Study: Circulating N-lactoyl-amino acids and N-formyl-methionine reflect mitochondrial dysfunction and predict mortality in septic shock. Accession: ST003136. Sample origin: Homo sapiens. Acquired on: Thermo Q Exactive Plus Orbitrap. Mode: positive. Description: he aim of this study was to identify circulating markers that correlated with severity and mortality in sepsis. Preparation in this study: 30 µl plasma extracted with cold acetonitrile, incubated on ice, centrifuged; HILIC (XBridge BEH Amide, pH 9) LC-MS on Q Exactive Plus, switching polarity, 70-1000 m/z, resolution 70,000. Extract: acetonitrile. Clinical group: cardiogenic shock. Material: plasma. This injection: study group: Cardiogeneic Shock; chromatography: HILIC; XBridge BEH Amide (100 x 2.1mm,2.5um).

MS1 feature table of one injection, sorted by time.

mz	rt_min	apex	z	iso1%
285.116	5.23	1.3e5	-	-
105.068	5.23	1.2e5	-	-
124.039	5.23	1.0e5	-	-
203.102	5.23	9.1e4	-	-
101.071	5.23	7.0e4	-	-
783.571	5.23	6.3e4	-	-
89.035	5.23	4.7e4	-	-
107.049	5.23	4.1e4	-	-
89.071	5.23	4.1e4	-	-
263.074	5.25	7.5e5	1	10
321.081	5.25	7.3e5	1	16
372.136	5.25	6.1e5	-	-
413.141	5.25	4.0e5	-	-
316.102	5.25	3.9e5	-	-
202.068	5.25	3.2e5	-	-
147.076	5.25	2.8e5	-	-
240.061	5.25	2.7e5	-	-
283.140	5.25	2.6e5	1	16
396.038	5.25	2.3e5	-	-
164.092	5.25	2.0e5	-	-
191.103	5.25	1.9e5	-	-
245.150	5.25	1.6e5	-	-
208.089	5.25	1.4e5	-	-
147.113	5.25	1.2e5	-	-
112.050	5.25	1.2e5	-	-
188.092	5.25	1.1e5	-	-
289.089	5.25	1.0e5	-	-
254.100	5.25	1.0e5	-	-
382.090	5.25	1.0e5	-	-
172.072	5.25	9.6e4	-	-
759.572	5.25	9.3e4	1	77
111.092	5.25	9.3e4	-	-
180.102	5.25	6.7e4	-	-
488.148	5.25	6.5e4	-	-
72.044	5.25	6.1e4	-	-
136.062	5.25	5.9e4	-	-
170.081	5.25	5.7e4	-	-
82.065	5.25	5.5e4	-	-
386.124	5.25	5.2e4	-	-
289.071	5.25	4.8e4	-	-
208.064	5.25	4.6e4	-	-
214.089	5.25	4.1e4	-	-
157.097	5.27	5.3e5	-	-
205.118	5.27	4.6e5	-	-
457.168	5.27	4.5e5	-	-
245.083	5.27	4.3e5	-	-
156.077	5.27	3.6e5	-	-
190.107	5.27	2.9e5	-	-
229.088	5.27	2.8e5	-	-
81.045	5.27	2.4e5	-	-
146.092	5.27	2.2e5	-	-
161.038	5.27	2.2e5	-	-
318.095	5.27	1.8e5	-	-
187.071	5.27	1.7e5	-	-
249.085	5.27	1.7e5	-	-
189.123	5.27	1.1e5	-	-
307.138	5.27	1.0e5	-	-
202.082	5.27	9.9e4	-	-
208.118	5.27	9.6e4	-	-
324.115	5.27	7.8e4	-	-
202.101	5.27	7.7e4	-	-
244.093	5.27	6.9e4	-	-
74.024	5.27	3.9e4	-	-
120.066	5.29	6.7e5	1	5
396.108	5.29	4.6e5	1	14
285.156	5.29	3.1e5	-	-
170.039	5.29	2.9e5	-	-
262.128	5.29	2.8e5	-	-
334.139	5.29	2.8e5	-	-
110.071	5.29	1.7e5	-	-
265.031	5.29	1.2e5	-	-
268.148	5.29	8.9e4	-	-
234.134	5.29	5.0e4	-	-
76.076	5.29	4.7e4	-	-
245.161	5.31	8.3e5	1	9
191.017	5.31	4.5e5	-	-
102.055	5.31	2.2e5	-	-
210.062	5.31	1.5e5	-	-
337.064	5.31	1.4e5	-	-
228.098	5.31	1.2e5	-	-
241.129	5.31	1.1e5	-	-
227.139	5.31	9.9e4	-	-
194.102	5.31	9.6e4	-	-
213.123	5.31	9.1e4	-	-
255.145	5.31	7.6e4	-	-
466.189	5.31	5.8e4	-	-
360.128	5.31	4.9e4	-	-
196.097	5.31	3.6e4	-	-
88.076	5.33	5.7e5	-	-
381.027	5.33	4.0e5	-	-
267.109	5.33	2.2e5	-	-
215.139	5.33	2.2e5	-	-
307.026	5.33	2.1e5	-	-
176.092	5.33	2.1e5	-	-
230.186	5.33	1.9e5	-	-
125.071	5.33	1.5e5	-	-
359.046	5.33	1.2e5	-	-
549.056	5.33	9.9e4	-	-
346.222	5.33	9.7e4	-	-
313.046	5.33	9.2e4	-	-
